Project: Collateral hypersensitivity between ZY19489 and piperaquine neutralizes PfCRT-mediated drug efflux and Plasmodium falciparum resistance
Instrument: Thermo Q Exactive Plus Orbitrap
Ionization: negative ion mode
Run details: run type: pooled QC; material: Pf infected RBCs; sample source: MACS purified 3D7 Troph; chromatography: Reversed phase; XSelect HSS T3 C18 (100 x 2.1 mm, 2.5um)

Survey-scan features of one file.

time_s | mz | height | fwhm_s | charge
1066 | 356.209 | 2.1e5 | 8 | 1
1066 | 376.270 | 1.2e5 | 6 | 1
1066 | 331.266 | 8.4e4 | 7 | 1
1066 | 366.233 | 7.1e4 | 6 | 1
1066 | 342.193 | 6.4e4 | 8 | 1
1066 | 375.273 | 6.1e4 | 6 | -
1067 | 260.151 | 2.7e5 | 6 | 1
1067 | 328.251 | 1.4e5 | 7 | 1
1067 | 260.188 | 8.3e4 | 17 | 1
1067 | 352.248 | 5.8e4 | 6 | 1
1068 | 279.020 | 6.0e4 | 6 | -
1068 | 551.062 | 5.7e4 | 4 | 1
1068 | 261.135 | 3.8e5 | 6 | 1
1068 | 314.199 | 2.4e5 | 7 | 1
1068 | 333.174 | 1.7e5 | 2 | -
1068 | 530.175 | 1.6e5 | 4 | 1
1068 | 282.136 | 1.1e5 | 6 | 1
1069 | 284.188 | 5.0e5 | 3 | -
1069 | 282.245 | 2.2e5 | 5 | 1
1069 | 368.151 | 7.6e4 | 5 | -
1069 | 367.155 | 6.0e4 | 5 | -
1070 | 302.162 | 6.9e4 | 8 | -
1070 | 509.288 | 5.5e4 | 4 | -
1070 | 338.271 | 1.6e5 | 6 | 1
1070 | 289.214 | 6.2e4 | 11 | -
1071 | 278.117 | 1.6e5 | 6 | 1
1071 | 270.136 | 1.2e5 | 7 | 1
1071 | 309.152 | 1.2e5 | 8 | -
1071 | 254.137 | 5.9e4 | 5 | 1
1071 | 400.235 | 1.3e5 | 8 | 1
1071 | 324.123 | 6.2e4 | 7 | -
1071 | 462.298 | 5.7e4 | 5 | 1
1071 | 334.167 | 5.2e4 | 10 | -
1072 | 424.093 | 4.5e5 | 8 | 1
1072 | 288.163 | 4.0e5 | 6 | -
1072 | 441.335 | 3.7e5 | 7 | 1
1072 | 439.283 | 3.1e5 | 6 | 1
1072 | 385.272 | 2.7e5 | 6 | 1
1072 | 459.309 | 1.3e5 | 7 | 1
1072 | 290.159 | 1.2e5 | 6 | -
1072 | 523.341 | 1.0e5 | 6 | 1
1072 | 287.167 | 8.6e4 | 6 | -
1072 | 256.120 | 8.0e4 | 7 | -
1072 | 483.309 | 6.2e4 | 8 | -
1073 | 322.134 | 5.5e5 | 8 | 1
1073 | 359.166 | 4.1e5 | 7 | 1
1073 | 610.320 | 3.6e5 | 5 | -
1073 | 346.186 | 3.0e5 | 8 | 1
1073 | 403.173 | 2.8e5 | 8 | 1
1073 | 525.356 | 2.3e5 | 6 | 1
1073 | 473.325 | 2.0e5 | 8 | 1
1073 | 413.303 | 1.8e5 | 6 | -
1073 | 386.256 | 1.7e5 | 7 | 1
1073 | 439.320 | 1.6e5 | 10 | 1
1073 | 366.141 | 1.4e5 | 8 | -
1073 | 567.309 | 1.3e5 | 5 | 1
1073 | 262.122 | 9.3e4 | 8 | -
1073 | 566.313 | 8.5e4 | 5 | -
1073 | 466.330 | 8.4e4 | 6 | 1
1073 | 374.178 | 7.9e4 | 7 | -
1073 | 511.340 | 6.5e4 | 6 | 1
1073 | 456.345 | 6.3e4 | 5 | 1
1073 | 510.392 | 6.3e4 | 5 | -
1073 | 611.316 | 3.2e5 | 5 | 1
1073 | 345.190 | 1.3e5 | 8 | -
1073 | 609.324 | 1.2e5 | 5 | -
1073 | 402.175 | 9.1e4 | 9 | -
1073 | 358.170 | 9.0e4 | 7 | -
1073 | 415.194 | 8.3e4 | 8 | -
1073 | 416.190 | 8.0e4 | 8 | 1
1073 | 454.329 | 7.2e4 | 7 | 1
1073 | 413.310 | 7.1e4 | 7 | -
1073 | 452.315 | 6.9e4 | 5 | -
1073 | 495.310 | 6.4e4 | 5 | -
1073 | 441.299 | 6.3e4 | 15 | 1
1073 | 373.182 | 5.4e4 | 5 | -
1073 | 484.341 | 5.4e4 | 7 | 1
1074 | 566.456 | 1.6e5 | 7 | 1
1074 | 527.408 | 1.5e5 | 5 | 1
1074 | 372.904 | 9.5e4 | 53 | -
1074 | 467.314 | 9.2e4 | 7 | 1
1074 | 509.325 | 6.3e4 | 7 | -
1074 | 468.345 | 5.8e4 | 7 | -
1074 | 330.178 | 4.8e5 | 9 | -
1074 | 261.043 | 3.1e5 | 58 | -
1074 | 264.198 | 3.0e5 | 2 | -
1074 | 404.170 | 2.9e5 | 8 | -
1074 | 471.309 | 2.7e5 | 7 | 1
1074 | 522.356 | 1.3e5 | 5 | 1
1074 | 471.345 | 1.3e5 | 6 | 1
1074 | 294.133 | 1.1e5 | 11 | 1
1074 | 401.178 | 8.6e4 | 10 | -
1074 | 276.055 | 6.1e4 | 109 | -
1074 | 257.151 | 5.8e4 | 7 | -
1074 | 445.185 | 5.4e4 | 9 | -
1074 | 636.499 | 5.4e4 | 7 | 1
1075 | 457.330 | 1.4e5 | 8 | 1
1075 | 405.284 | 1.6e5 | 7 | 1
1077 | 406.281 | 3.0e5 | 7 | 1
1077 | 296.261 | 1.2e5 | 7 | 1
1077 | 437.304 | 9.0e4 | 7 | 1
1077 | 253.157 | 4.6e5 | 14 | 1
1078 | 423.288 | 1.2e5 | 9 | 1
1078 | 275.076 | 7.3e4 | 6 | -
1078 | 469.366 | 5.6e4 | 11 | -
1079 | 507.346 | 2.6e5 | 6 | 1
1079 | 300.219 | 7.5e4 | 9 | -
1079 | 272.188 | 5.4e5 | 11 | 1
1079 | 370.223 | 2.2e5 | 6 | 1
1079 | 306.193 | 1.5e5 | 17 | 1
1079 | 398.033 | 1.2e5 | 6 | -
1079 | 326.216 | 9.9e4 | 7 | 1
1079 | 369.227 | 9.2e4 | 6 | -
1079 | 316.170 | 7.8e4 | 9 | -
1079 | 465.299 | 5.8e4 | 8 | 1
1080 | 321.155 | 1.7e5 | 6 | 1
1080 | 284.152 | 9.0e4 | 13 | -
1080 | 335.218 | 8.8e4 | 8 | -
1080 | 320.158 | 7.6e4 | 6 | -
1080 | 328.178 | 7.1e4 | 20 | -
1081 | 308.128 | 5.4e5 | 6 | 1
1081 | 298.167 | 1.6e5 | 22 | 1
1081 | 335.147 | 7.9e4 | 6 | -
1081 | 488.289 | 7.4e4 | 5 | 1
1081 | 318.156 | 1.2e5 | 12 | -
1081 | 432.262 | 5.7e4 | 6 | -
1082 | 264.162 | 2.5e5 | 7 | 1
1082 | 324.183 | 2.0e5 | 7 | 1
1082 | 356.282 | 6.4e4 | 8 | 1
1082 | 271.131 | 5.4e4 | 6 | -
1083 | 385.309 | 4.7e5 | 10 | 1
1083 | 252.089 | 5.4e4 | 5 | -
1083 | 262.039 | 4.9e5 | 23 | -
1083 | 301.215 | 2.3e5 | 8 | -
1083 | 264.035 | 5.4e4 | 27 | -
1084 | 282.173 | 3.9e5 | 20 | 1
1084 | 293.141 | 1.3e5 | 6 | 1
1084 | 509.362 | 8.3e4 | 7 | 1
1085 | 318.186 | 7.1e4 | 6 | 1
1086 | 342.230 | 4.2e5 | 9 | 1
1086 | 310.240 | 7.8e4 | 7 | 1
1087 | 278.162 | 6.8e4 | 8 | -
1087 | 340.251 | 6.3e4 | 6 | 1
1088 | 282.245 | 1.2e5 | 6 | 1
1088 | 383.293 | 7.9e4 | 10 | 1
1088 | 345.277 | 1.2e5 | 6 | -
1088 | 328.287 | 8.3e4 | 6 | -
1088 | 291.173 | 6.2e4 | 6 | -
1088 | 332.176 | 6.2e4 | 7 | -
1089 | 404.288 | 7.1e4 | 5 | -
1089 | 319.217 | 6.8e4 | 9 | -
1090 | 357.241 | 1.1e5 | 15 | -
1090 | 382.259 | 6.8e4 | 6 | -
1090 | 362.273 | 6.7e4 | 6 | -
1090 | 287.179 | 5.6e4 | 5 | -
1090 | 299.271 | 2.8e5 | 8 | 1
1090 | 260.151 | 1.3e5 | 9 | 1
1090 | 329.246 | 1.2e5 | 12 | 1
1090 | 271.156 | 5.8e4 | 17 | -
1090 | 257.140 | 5.4e4 | 5 | -
1091 | 316.178 | 3.8e5 | 6 | 1
1091 | 252.198 | 6.1e4 | 7 | -
1092 | 351.266 | 5.0e5 | 6 | 1
1092 | 517.424 | 1.1e5 | 5 | 1
1092 | 584.539 | 1.1e5 | 4 | 1
1092 | 352.248 | 8.9e4 | 9 | -
1092 | 527.408 | 7.6e4 | 8 | 1
1092 | 459.293 | 7.5e4 | 7 | -
1092 | 318.142 | 6.5e4 | 5 | -
1092 | 302.262 | 6.4e4 | 3 | -
1092 | 403.305 | 6.3e4 | 7 | -
1092 | 285.254 | 5.7e4 | 6 | -
1092 | 317.209 | 2.7e5 | 7 | 1
1092 | 443.387 | 2.3e5 | 6 | 1
1092 | 404.228 | 2.3e5 | 6 | 1
1092 | 388.293 | 1.6e5 | 6 | -
1092 | 254.177 | 1.5e5 | 11 | -
1092 | 404.301 | 1.3e5 | 8 | 1
1092 | 403.232 | 1.2e5 | 5 | -
1092 | 568.508 | 1.1e5 | 5 | 1
1092 | 353.050 | 1.1e5 | 5 | -
1092 | 543.440 | 1.0e5 | 5 | 1
1092 | 542.455 | 9.8e4 | 5 | 1
1092 | 344.282 | 8.7e4 | 8 | -
1092 | 541.424 | 8.6e4 | 5 | 1
1092 | 304.177 | 7.5e4 | 11 | -
1092 | 460.289 | 6.6e4 | 8 | -
1092 | 526.460 | 6.4e4 | 5 | -
1092 | 418.277 | 6.1e4 | 5 | -
1092 | 360.241 | 6.0e4 | 18 | -
1092 | 432.220 | 5.8e4 | 6 | -
1093 | 366.264 | 5.0e5 | 8 | 1
1093 | 511.413 | 1.8e5 | 5 | 1
1093 | 339.183 | 1.6e5 | 6 | 1
1093 | 591.510 | 1.5e5 | 5 | 1
1093 | 321.154 | 1.3e5 | 6 | -
1093 | 257.188 | 1.3e5 | 11 | 1
1093 | 319.139 | 1.2e5 | 6 | -
1093 | 541.351 | 9.7e4 | 5 | 1
1093 | 330.266 | 8.3e4 | 6 | -
1093 | 399.204 | 7.6e4 | 6 | -
1093 | 499.450 | 5.9e4 | 6 | -
1093 | 320.158 | 5.6e4 | 6 | -
1094 | 527.444 | 2.6e5 | 5 | 1
1094 | 347.169 | 2.6e5 | 8 | 1
1094 | 285.259 | 1.4e5 | 5 | -
1094 | 541.387 | 1.1e5 | 4 | -
1094 | 318.193 | 1.1e5 | 9 | -
1094 | 514.460 | 1.1e5 | 5 | 1
1094 | 482.207 | 9.0e4 | 8 | -
1094 | 278.154 | 8.9e4 | 6 | -
1094 | 289.214 | 3.0e5 | 7 | 1
1094 | 347.205 | 2.6e5 | 6 | 1
1094 | 485.325 | 1.8e5 | 5 | 1
1094 | 485.361 | 1.2e5 | 5 | -
1094 | 653.561 | 8.7e4 | 5 | 1
1094 | 529.424 | 6.4e4 | 9 | 1
1094 | 553.460 | 5.9e4 | 5 | -
1094 | 255.125 | 5.8e4 | 6 | -
1094 | 284.390 | 5.3e4 | 8 | -
1095 | 466.330 | 1.8e5 | 5 | 1
1095 | 508.414 | 1.1e5 | 6 | 1
1095 | 284.295 | 7.8e4 | 8 | -
1095 | 414.299 | 5.4e4 | 9 | -
1095 | 466.294 | 2.5e5 | 5 | 1
1095 | 471.346 | 2.0e5 | 5 | 1
1095 | 338.272 | 7.7e4 | 11 | 1
1096 | 268.193 | 2.1e5 | 7 | 1
1096 | 497.434 | 1.4e5 | 9 | -
1096 | 447.300 | 1.3e5 | 5 | 1
1096 | 342.172 | 6.5e4 | 7 | -
1097 | 274.167 | 5.3e5 | 7 | 1
1097 | 264.138 | 1.2e5 | 6 | -
1097 | 399.175 | 9.2e4 | 6 | -
1097 | 259.123 | 8.9e4 | 5 | -
1097 | 279.209 | 5.8e4 | 22 | -
1097 | 312.183 | 5.2e5 | 7 | 1
1097 | 565.461 | 1.9e5 | 6 | 1
1097 | 270.209 | 1.5e5 | 6 | 1
1097 | 355.262 | 1.3e5 | 13 | 1
1097 | 297.183 | 1.1e5 | 9 | -
1097 | 398.178 | 8.9e4 | 6 | -
1097 | 314.271 | 7.1e4 | 10 | -
1098 | 316.170 | 1.1e5 | 5 | -
1098 | 383.257 | 7.8e4 | 7 | -
1098 | 453.372 | 6.9e4 | 7 | -
1098 | 329.171 | 6.4e4 | 5 | -
1098 | 327.202 | 6.5e4 | 7 | -
1099 | 316.214 | 2.6e5 | 10 | 1
1099 | 453.444 | 1.3e5 | 6 | 1
1100 | 279.144 | 7.1e4 | 4 | -
1100 | 533.395 | 5.9e4 | 10 | -
1101 | 468.309 | 2.5e5 | 5 | 1
1101 | 403.174 | 1.8e5 | 9 | 1
1101 | 298.944 | 1.8e5 | 5 | -
1101 | 539.335 | 1.0e5 | 8 | 1
1101 | 416.190 | 6.4e4 | 11 | -
1101 | 402.177 | 6.1e4 | 9 | -
1101 | 330.178 | 3.1e5 | 14 | -
1101 | 439.320 | 2.4e5 | 7 | 1
1101 | 469.293 | 2.0e5 | 7 | 1
1101 | 404.170 | 1.8e5 | 9 | -
1101 | 457.330 | 1.7e5 | 6 | 1
1101 | 453.279 | 1.6e5 | 3 | -
1101 | 386.256 | 1.5e5 | 10 | 1
1101 | 400.272 | 1.3e5 | 4 | 1
1101 | 400.236 | 9.7e4 | 10 | 1
1101 | 566.456 | 9.1e4 | 9 | -
1101 | 358.170 | 8.5e4 | 8 | -
1101 | 256.229 | 8.1e4 | 10 | -
1101 | 454.329 | 7.7e4 | 8 | -
1101 | 415.194 | 5.5e4 | 11 | -
1102 | 360.163 | 4.9e5 | 8 | -
1102 | 525.356 | 4.0e5 | 7 | 1
1102 | 359.167 | 3.5e5 | 8 | -
1102 | 284.152 | 2.2e5 | 6 | 1
1102 | 366.141 | 1.3e5 | 14 | -
1102 | 609.324 | 1.2e5 | 6 | -
1102 | 497.361 | 1.1e5 | 15 | -
1102 | 468.346 | 9.2e4 | 18 | -
1102 | 436.320 | 7.8e4 | 6 | -
1102 | 436.222 | 6.4e4 | 8 | -
1102 | 452.315 | 6.3e4 | 9 | -
1102 | 527.335 | 5.4e4 | 6 | -
1102 | 480.346 | 5.5e5 | 5 | 1
1102 | 610.320 | 3.7e5 | 6 | -
1102 | 322.134 | 2.4e5 | 11 | 1
1102 | 540.367 | 2.3e5 | 6 | 1
1102 | 485.325 | 2.0e5 | 6 | 1
1102 | 511.413 | 1.6e5 | 6 | -
1102 | 497.325 | 1.1e5 | 7 | 1
1102 | 324.123 | 9.4e4 | 8 | -
1102 | 513.283 | 9.0e4 | 3 | -
1102 | 454.285 | 8.5e4 | 5 | -
1102 | 449.305 | 7.6e4 | 5 | -
1102 | 441.299 | 6.8e4 | 24 | -
1102 | 454.315 | 6.8e4 | 3 | -
1102 | 415.211 | 6.5e4 | 8 | -
1102 | 508.341 | 5.8e4 | 6 | -
1102 | 510.356 | 5.7e4 | 8 | -
1102 | 481.293 | 5.5e4 | 7 | -
1102 | 761.620 | 5.5e4 | 4 | 1
1103 | 424.093 | 4.6e5 | 8 | 1
1103 | 611.316 | 3.8e5 | 6 | 1
1103 | 332.176 | 2.8e5 | 3 | -
1103 | 526.388 | 2.2e5 | 8 | 1
1103 | 499.304 | 1.5e5 | 7 | 1
1103 | 511.340 | 1.5e5 | 7 | -
1103 | 567.309 | 1.5e5 | 5 | 1
1103 | 413.308 | 1.2e5 | 7 | -
1103 | 262.122 | 1.1e5 | 7 | -
1103 | 566.313 | 1.1e5 | 5 | -
1103 | 493.330 | 1.1e5 | 8 | 1
1103 | 439.284 | 1.0e5 | 8 | 1
1103 | 724.416 | 9.1e4 | 6 | 1
1103 | 553.351 | 8.8e4 | 6 | -
1103 | 541.351 | 8.6e4 | 9 | -
1103 | 459.309 | 7.0e4 | 8 | -
1103 | 513.356 | 5.5e4 | 16 | -
1103 | 624.336 | 5.4e4 | 6 | -
1104 | 443.315 | 4.6e5 | 6 | 1
1104 | 471.309 | 4.2e5 | 5 | 1
1104 | 470.325 | 2.4e5 | 8 | 1
1104 | 473.325 | 2.0e5 | 9 | 1
1104 | 485.342 | 1.8e5 | 6 | 1
1104 | 524.372 | 1.5e5 | 14 | -
1104 | 484.340 | 1.4e5 | 8 | -
1104 | 374.179 | 1.2e5 | 8 | -
1104 | 529.350 | 1.1e5 | 8 | 1
1104 | 537.356 | 1.0e5 | 11 | -
1104 | 527.372 | 8.7e4 | 9 | -
1104 | 261.171 | 8.1e4 | 9 | -
1104 | 361.166 | 7.9e4 | 7 | -
1104 | 373.182 | 7.0e4 | 8 | -
1104 | 580.435 | 6.1e4 | 11 | -
1104 | 542.383 | 5.7e4 | 12 | -
1104 | 326.071 | 5.4e4 | 6 | -
1104 | 434.304 | 4.2e5 | 6 | 1
1104 | 452.268 | 3.3e5 | 6 | 1
1104 | 482.362 | 1.2e5 | 6 | 1
1104 | 483.309 | 7.2e4 | 8 | -
1104 | 252.125 | 5.9e4 | 14 | -
1105 | 451.320 | 1.8e5 | 6 | 1
1105 | 521.325 | 5.4e4 | 8 | -
1105 | 495.346 | 2.1e5 | 8 | 1
1105 | 510.393 | 1.1e5 | 9 | 1
1105 | 538.388 | 1.1e5 | 8 | 1
1105 | 399.361 | 9.2e4 | 7 | 1
1105 | 538.351 | 8.9e4 | 7 | 1
1105 | 666.369 | 5.3e4 | 5 | 1
1106 | 274.167 | 4.8e5 | 8 | 1
1106 | 512.372 | 9.4e4 | 10 | 1
1106 | 413.304 | 8.2e4 | 5 | -
1106 | 334.167 | 7.2e4 | 11 | -
1107 | 338.271 | 3.1e5 | 6 | 1
1107 | 303.194 | 1.3e5 | 7 | -
1107 | 364.197 | 1.0e5 | 5 | -
1107 | 523.341 | 4.2e5 | 10 | 1
1107 | 489.296 | 1.2e5 | 5 | 1
1107 | 555.331 | 9.2e4 | 4 | -
1107 | 364.161 | 5.9e4 | 5 | -
1108 | 481.330 | 1.9e5 | 5 | 1
1108 | 483.346 | 1.6e5 | 5 | 1
1108 | 255.172 | 1.1e5 | 11 | -
1108 | 322.165 | 1.1e5 | 5 | -
1108 | 555.367 | 6.5e4 | 5 | -
1108 | 294.134 | 7.7e4 | 26 | -
1108 | 430.205 | 7.2e4 | 5 | -
1108 | 336.150 | 7.0e4 | 6 | -
1108 | 344.194 | 6.4e4 | 5 | -
1109 | 402.213 | 4.3e5 | 5 | 1
1109 | 295.204 | 2.3e5 | 7 | 1
1109 | 401.217 | 2.1e5 | 5 | -
1109 | 593.383 | 1.7e5 | 4 | 1
1109 | 522.357 | 1.6e5 | 7 | 1
1109 | 455.351 | 1.4e5 | 5 | 1
1109 | 260.188 | 7.6e4 | 8 | -
1109 | 271.168 | 6.8e4 | 5 | -
1110 | 328.287 | 1.6e5 | 7 | 1
1110 | 356.282 | 5.4e4 | 7 | -
1110 | 360.202 | 5.3e4 | 6 | -
1110 | 441.336 | 4.0e5 | 7 | 1
1110 | 525.410 | 1.3e5 | 5 | 1
1110 | 358.279 | 1.1e5 | 5 | -
1110 | 313.121 | 8.9e4 | 5 | -
1110 | 278.154 | 6.7e4 | 7 | -
1110 | 327.267 | 5.6e4 | 7 | -
1111 | 481.311 | 2.9e5 | 5 | 1
1111 | 390.286 | 2.8e5 | 8 | -
1111 | 453.445 | 1.5e5 | 10 | 1
1111 | 252.198 | 9.4e4 | 7 | -
1111 | 331.180 | 8.3e4 | 6 | -
1111 | 495.419 | 7.7e4 | 6 | 1
1111 | 411.180 | 7.6e4 | 8 | -
1111 | 250.159 | 6.2e4 | 5 | -
1111 | 306.185 | 5.7e4 | 4 | -
1111 | 412.176 | 5.7e4 | 8 | -
1111 | 348.183 | 5.4e4 | 8 | -
1111 | 314.179 | 5.3e4 | 5 | -
1111 | 264.138 | 5.2e4 | 7 | -
